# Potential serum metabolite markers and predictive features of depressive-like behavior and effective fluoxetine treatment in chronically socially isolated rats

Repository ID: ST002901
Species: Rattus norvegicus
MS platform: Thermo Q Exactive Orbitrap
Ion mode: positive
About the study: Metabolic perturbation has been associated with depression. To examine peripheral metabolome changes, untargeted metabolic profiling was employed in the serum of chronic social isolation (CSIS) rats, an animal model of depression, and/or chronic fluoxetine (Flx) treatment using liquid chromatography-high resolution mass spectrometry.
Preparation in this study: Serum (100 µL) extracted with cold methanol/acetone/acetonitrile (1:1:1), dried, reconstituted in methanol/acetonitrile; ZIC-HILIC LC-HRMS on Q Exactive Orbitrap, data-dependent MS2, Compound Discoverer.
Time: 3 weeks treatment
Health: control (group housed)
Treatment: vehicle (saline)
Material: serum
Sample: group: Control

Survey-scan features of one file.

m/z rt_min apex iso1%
155.9902 22.93 7.7e4 -
105.9532 22.93 6.8e4 -
287.8880 22.93 6.6e4 -
222.0159 22.93 5.9e4 -
167.9982 22.93 5.8e4 -
216.0061 22.93 5.2e4 -
129.9583 22.93 4.9e4 -
194.0211 22.93 4.3e4 -
178.0262 22.93 4.0e4 -
194.0371 22.93 4.0e4 -
110.5215 22.93 3.8e4 -
139.9954 22.93 3.6e4 -
83.0400 22.93 3.5e4 -
89.5064 22.93 3.4e4 -
109.0222 22.93 3.3e4 -
175.1186 22.93 3.2e4 -
326.9189 22.93 3.1e4 -
312.9421 22.93 2.9e4 -
355.8752 22.93 2.7e4 -
167.9816 22.93 2.6e4 -
153.9784 22.93 2.5e4 -
215.0108 22.93 2.5e4 -
345.9296 22.93 2.5e4 -
96.9603 22.93 2.4e4 -
174.9531 22.93 2.3e4 -
139.9626 22.93 2.2e4 -
118.1224 22.93 2.1e4 -
114.9469 22.93 1.9e4 -
132.1016 22.98 6.5e5 -
90.0548 22.98 5.0e5 -
114.0660 22.98 3.7e5 -
195.1225 22.98 3.4e5 -
60.0446 22.98 2.7e5 -
151.0963 22.98 2.7e5 8
194.1173 22.98 2.7e5 -
102.0547 22.98 2.5e5 -
102.0912 22.98 2.2e5 -
238.0267 22.98 1.3e5 -
209.9456 22.98 1.3e5 -
70.0651 22.98 1.2e5 -
213.9824 22.98 7.6e4 -
238.1114 22.98 5.8e4 -
111.0915 22.98 4.8e4 -
182.9777 22.98 4.5e4 -
81.0471 22.98 3.9e4 -
198.0320 22.98 3.7e4 -
183.9816 22.98 3.7e4 -
72.0444 22.98 2.9e4 -
372.9403 22.98 2.8e4 -
196.9911 22.98 2.7e4 -
318.8857 22.98 2.7e4 -
369.8907 22.98 2.6e4 -
145.0969 22.98 2.1e4 -
96.0571 22.98 1.9e4 -
74.0600 23.04 4.3e5 -
141.1132 23.04 2.8e5 -
156.1381 23.04 4.2e4 -
182.9761 23.04 4.1e4 -
402.9012 23.04 3.4e4 -
215.9795 23.04 3.1e4 -
130.5331 23.04 2.9e4 -
223.9611 23.04 2.8e4 -
163.1326 23.04 2.8e4 -
269.2104 23.04 2.6e4 -
89.0594 23.04 2.4e4 -
164.1068 23.04 2.3e4 -
199.9748 23.04 2.2e4 -
98.0962 23.04 2.0e4 -
172.9560 23.09 6.2e4 -
171.9925 23.09 2.0e4 -
304.1746 23.09 1.9e4 -
75.0916 23.20 4.1e5 -
83.0686 23.20 6.0e4 -
134.0632 23.20 3.0e4 -
250.9717 23.20 2.1e4 -
83.0530 23.26 6.7e4 -
115.0945 23.26 2.7e4 -
83.0805 23.37 3.8e4 -
170.1285 23.37 3.4e4 -
128.0816 23.37 3.3e4 -
189.0462 23.37 2.6e4 -
153.1019 23.37 2.0e4 -
130.1225 23.37 1.9e4 -
128.0618 23.37 1.9e4 -
130.1588 23.42 8.3e5 9
132.1017 23.42 5.9e5 -
90.0548 23.42 4.8e5 -
125.0151 23.42 3.6e5 -
114.0911 23.42 3.4e5 -
114.0660 23.42 3.4e5 -
141.1132 23.42 2.8e5 -
102.0548 23.42 2.6e5 -
61.0286 23.42 2.1e5 -
72.0807 23.42 2.0e5 -
88.1119 23.42 2.0e5 -
100.1119 23.42 1.1e5 -
110.0599 23.42 1.1e5 -
393.2967 23.42 9.2e4 -
97.0395 23.42 7.2e4 -
89.0790 23.42 6.5e4 -
371.3146 23.42 6.4e4 -
199.1801 23.42 6.3e4 -
391.2834 23.42 6.0e4 -
232.1117 23.42 5.7e4 -
413.2651 23.42 4.0e4 -
239.0968 23.42 3.2e4 -
101.0610 23.42 2.9e4 -
174.1122 23.42 2.2e4 -
144.1381 23.42 2.1e4 -
234.9272 23.48 2.8e4 -
64.0159 23.59 7.5e5 -
158.0962 23.59 9.1e4 -
152.0704 23.59 6.2e4 -
238.0888 23.59 4.1e4 -
150.0911 23.59 2.4e4 -
172.1328 23.59 2.3e4 -
238.1149 23.59 2.2e4 -
90.0548 23.65 4.4e5 -
124.0887 23.65 2.5e5 5
201.0730 23.65 2.0e4 -
108.0573 23.81 1.9e4 -
182.0089 23.87 2.8e4 -
84.0573 23.92 3.9e5 -
141.1132 23.92 2.4e5 -
81.0476 23.92 2.8e4 -
276.1953 23.92 2.0e4 -
72.0807 23.98 2.0e5 -
83.0684 23.98 4.7e4 -
105.0423 24.03 6.7e5 -
83.0576 24.03 3.8e5 -
180.0653 24.03 2.8e4 -
122.0599 24.03 2.2e4 -
83.0403 24.09 3.8e4 -
85.0760 24.09 2.2e4 -
105.0422 24.14 8.5e5 -
64.0159 24.14 7.9e5 -
102.0548 24.14 2.7e5 -
135.0026 24.14 1.1e5 -
158.1537 24.14 4.1e4 -
394.2999 24.14 2.4e4 -
144.9820 24.20 1.1e6 -
130.1589 24.20 8.7e5 -
123.0551 24.20 8.1e5 7
132.1017 24.20 5.8e5 -
116.0705 24.20 5.2e5 -
173.0782 24.20 3.3e5 -
114.0661 24.20 3.1e5 5
141.1132 24.20 2.9e5 -
171.1377 24.20 7.3e4 -
190.9790 24.20 7.3e4 -
209.1379 24.20 5.5e4 -
250.1771 24.20 5.3e4 -
192.9760 24.20 3.3e4 -
202.1223 24.20 3.3e4 -
194.9749 24.20 3.1e4 -
277.2001 24.20 2.5e4 -
133.0632 24.20 2.3e4 -
270.9770 24.20 2.2e4 -
138.0660 24.20 2.2e4 -
140.0105 24.20 2.0e4 -
172.0577 24.20 1.9e4 -
236.1639 24.20 1.9e4 -
104.1068 24.31 1.6e6 -
83.0802 24.31 3.4e4 -
124.0824 24.31 2.1e4 -
60.0558 24.37 3.3e5 -
249.1050 24.37 2.3e4 -
165.0465 24.37 2.0e4 -
151.0306 24.37 1.9e4 -
84.0573 24.42 4.3e5 -
60.0446 24.42 2.5e5 -
225.1957 24.42 2.1e4 -
123.0913 24.86 1.9e4 -
64.0159 24.92 7.2e5 -
132.1017 24.92 5.9e5 -
114.0661 24.92 3.0e5 -
141.1132 24.92 2.4e5 -
72.0808 24.92 1.8e5 -
83.0684 24.92 7.1e4 -
180.0864 24.92 2.8e4 -
104.1069 24.97 1.5e6 -
88.0756 24.97 1.3e6 -
90.0548 24.97 4.7e5 -
84.0573 24.97 4.5e5 -
181.9880 24.97 3.1e5 -
82.0480 24.97 2.2e5 -
61.0286 24.97 1.6e5 -
196.0037 24.97 1.1e5 -
153.9931 24.97 6.3e4 -
137.9982 24.97 5.3e4 -
128.1432 24.97 2.6e4 -
132.9870 24.97 2.2e4 -
83.0574 25.03 3.9e5 -
83.0809 25.03 6.0e4 -
223.0145 25.03 2.8e4 -
179.0249 25.03 2.1e4 -
83.0804 25.08 4.1e4 -
64.0159 25.14 7.9e5 -
132.1018 25.14 5.5e5 -
83.0578 25.14 4.2e5 -
